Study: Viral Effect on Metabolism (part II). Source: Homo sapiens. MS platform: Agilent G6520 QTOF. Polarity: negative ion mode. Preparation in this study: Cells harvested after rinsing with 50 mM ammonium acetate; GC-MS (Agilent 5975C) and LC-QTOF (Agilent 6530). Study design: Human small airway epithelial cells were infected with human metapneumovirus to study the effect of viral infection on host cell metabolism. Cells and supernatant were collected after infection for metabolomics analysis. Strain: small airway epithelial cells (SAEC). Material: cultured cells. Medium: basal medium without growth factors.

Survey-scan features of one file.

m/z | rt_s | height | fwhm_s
156.951 | 1960 | 1.2e3 | 16
325.185 | 1963 | 3.1e3 | 3
1174.220 | 1963 | 2.8e3 | 7
882.997 | 1963 | 2.2e3 | 4
269.247 | 1963 | 2.0e3 | 16
691.973 | 1963 | 1.5e3 | 5
339.199 | 1963 | 1.5e3 | 7
1162.219 | 1963 | 1.4e3 | 8
125.008 | 1963 | 1.4e3 | 110
255.377 | 1963 | 1.3e3 | 38
727.992 | 1963 | 1.2e3 | 6
196.996 | 1963 | 1.2e3 | 18
242.176 | 1963 | 1.2e3 | 5
448.262 | 1963 | 1.1e3 | 127
807.990 | 1963 | 1.1e3 | 51
137.029 | 1963 | 1.1e3 | 14
228.205 | 1963 | 1.0e3 | 10
271.020 | 1964 | 1.5e3 | 34
352.040 | 1965 | 1.1e3 | 5
419.237 | 1966 | 1.1e3 | 31
263.101 | 1966 | 1.0e3 | 24
230.990 | 1968 | 3.1e3 | 85
194.982 | 1969 | 1.0e3 | 10
262.074 | 1970 | 1.5e3 | 183
248.050 | 1971 | 1.5e3 | 7
183.007 | 1971 | 1.3e3 | 124
334.143 | 1971 | 1.3e3 | 111
210.924 | 1972 | 1.1e3 | 17
365.264 | 1974 | 1.5e3 | 40
347.011 | 1974 | 1.4e3 | 120
156.952 | 1974 | 1.0e3 | 10
352.036 | 1977 | 1.3e3 | 21
276.049 | 1977 | 1.1e3 | 51
119.136 | 1978 | 1.3e3 | 47
275.106 | 1979 | 2.1e3 | 92
204.913 | 1982 | 1.2e3 | 146
263.042 | 1984 | 2.1e3 | 41
325.183 | 1986 | 1.9e3 | 39
967.268 | 1986 | 1.3e3 | 8
941.006 | 1986 | 1.2e3 | 5
297.153 | 1986 | 1.1e3 | 25
261.057 | 1987 | 2.0e3 | 233
233.924 | 1987 | 1.1e3 | 50
210.924 | 1989 | 1.2e3 | 20
341.028 | 1990 | 1.6e3 | 157
307.016 | 1990 | 1.3e3 | 11
288.908 | 1990 | 1.0e3 | 50
287.100 | 1991 | 1.0e3 | 47
352.852 | 1991 | 9.9e2 | 9
134.973 | 1992 | 1.0e3 | 92
234.048 | 1993 | 1.6e3 | 213
365.261 | 1993 | 1.3e3 | 21
292.891 | 1993 | 1.0e3 | 43
244.985 | 1993 | 1.0e3 | 41
250.033 | 1993 | 1.0e3 | 14
210.929 | 1994 | 1.3e3 | 24
116.999 | 1994 | 1.1e3 | 118
345.088 | 1996 | 1.5e3 | 151
271.024 | 1998 | 1.5e3 | 5
156.952 | 2001 | 1.3e3 | 10
248.053 | 2002 | 1.8e3 | 9
116.072 | 2002 | 1.3e3 | 148
271.020 | 2002 | 1.3e3 | 6
263.040 | 2003 | 2.3e3 | 9
235.045 | 2003 | 1.0e3 | 22
263.044 | 2007 | 1.9e3 | 17
210.928 | 2010 | 1.2e3 | 18
269.248 | 2010 | 1.2e3 | 38
325.183 | 2012 | 1.5e3 | 53
261.059 | 2013 | 1.5e3 | 10
125.008 | 2013 | 1.1e3 | 50
237.091 | 2017 | 1.2e3 | 37
194.986 | 2017 | 1.1e3 | 18
248.055 | 2018 | 1.4e3 | 11
196.997 | 2019 | 1.1e3 | 16
230.989 | 2020 | 3.0e3 | 19
271.015 | 2020 | 1.2e3 | 5
334.143 | 2020 | 1.1e3 | 29
448.264 | 2022 | 1.2e3 | 43
344.986 | 2025 | 1.2e3 | 8
194.983 | 2025 | 1.0e3 | 9
176.982 | 2025 | 1.0e3 | 81
271.019 | 2026 | 1.4e3 | 15
119.136 | 2026 | 1.3e3 | 27
230.991 | 2029 | 3.1e3 | 10
365.262 | 2030 | 1.2e3 | 30
263.104 | 2030 | 1.0e3 | 10
312.984 | 2032 | 1.2e3 | 8
307.013 | 2034 | 1.5e3 | 49
156.949 | 2035 | 1.3e3 | 19
192.071 | 2037 | 1.1e3 | 14
248.051 | 2040 | 1.7e3 | 72
271.015 | 2040 | 1.3e3 | 10
292.891 | 2040 | 1.0e3 | 32
366.052 | 2040 | 9.9e2 | 56
307.009 | 2042 | 1.6e3 | 22
237.089 | 2042 | 1.2e3 | 27
265.026 | 2048 | 9.9e2 | 29
188.939 | 2049 | 1.3e3 | 164
194.937 | 2052 | 1.5e3 | 7
